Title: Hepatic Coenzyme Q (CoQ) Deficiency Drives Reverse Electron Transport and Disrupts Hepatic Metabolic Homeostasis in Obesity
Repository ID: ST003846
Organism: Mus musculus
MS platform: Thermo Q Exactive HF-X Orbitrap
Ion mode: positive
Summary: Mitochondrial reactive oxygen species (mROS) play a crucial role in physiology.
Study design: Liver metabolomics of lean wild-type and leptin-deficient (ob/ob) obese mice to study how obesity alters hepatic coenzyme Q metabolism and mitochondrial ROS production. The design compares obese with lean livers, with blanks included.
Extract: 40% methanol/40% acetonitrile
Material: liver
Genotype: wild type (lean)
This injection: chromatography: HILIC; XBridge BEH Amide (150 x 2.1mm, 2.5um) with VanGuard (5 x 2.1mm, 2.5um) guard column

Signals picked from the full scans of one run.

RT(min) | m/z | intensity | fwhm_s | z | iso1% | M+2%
7.15 | 204.940 | 8.1e4 | 15 | - | - | -
7.15 | 268.893 | 4.9e4 | 14 | - | - | -
7.15 | 310.904 | 3.6e4 | 12 | - | - | -
7.15 | 286.943 | 2.9e4 | 14 | - | - | -
7.15 | 250.892 | 2.5e4 | 14 | - | - | -
7.15 | 308.886 | 2.0e4 | 8 | - | - | -
7.15 | 274.111 | 2.0e4 | 9 | - | - | -
7.15 | 296.918 | 2.0e4 | 11 | - | - | -
7.15 | 334.865 | 1.5e4 | 10 | - | - | -
7.15 | 368.946 | 1.5e4 | 11 | - | - | -
7.18 | 241.156 | 2.9e4 | 18 | - | - | -
7.18 | 147.115 | 2.0e4 | 5 | - | - | -
7.18 | 173.129 | 1.8e4 | 17 | - | - | -
7.20 | 318.191 | 7.4e4 | 12 | - | - | -
7.20 | 191.103 | 4.2e4 | 5 | - | - | -
7.20 | 130.087 | 2.0e4 | 41 | - | - | -
7.22 | 90.526 | 3.8e4 | 22 | - | - | -
7.22 | 180.150 | 1.9e4 | 51 | - | - | -
7.22 | 192.038 | 1.6e4 | 9 | - | - | -
7.24 | 148.073 | 1.9e5 | 11 | - | - | -
7.24 | 440.109 | 1.1e5 | 9 | 2 | 37 | -
7.24 | 245.045 | 1.1e5 | 13 | - | - | -
7.24 | 170.056 | 6.1e4 | 9 | - | - | -
7.24 | 692.185 | 4.7e4 | 6 | - | - | -
7.24 | 375.065 | 4.3e4 | 10 | - | - | -
7.24 | 203.034 | 3.4e4 | 13 | - | - | -
7.24 | 270.010 | 3.2e4 | 10 | - | - | -
7.24 | 527.644 | 2.9e4 | 7 | - | - | -
7.24 | 80.050 | 2.2e4 | 27 | - | - | -
7.24 | 516.152 | 1.8e4 | 5 | - | - | -
7.24 | 236.009 | 1.6e4 | 6 | - | - | -
7.26 | 167.022 | 2.0e5 | 10 | - | - | -
7.26 | 521.126 | 1.7e5 | 9 | 1 | 17 | -
7.26 | 695.194 | 1.1e5 | 9 | 1 | 25 | -
7.26 | 131.047 | 1.1e5 | 11 | - | - | -
7.26 | 331.093 | 1.1e5 | 10 | 1 | 20 | -
7.26 | 524.134 | 1.1e5 | 9 | 2 | 42 | -
7.26 | 689.177 | 1.0e5 | 7 | 1 | 28 | -
7.26 | 208.998 | 9.6e4 | 10 | - | - | -
7.26 | 499.144 | 9.0e4 | 9 | - | - | -
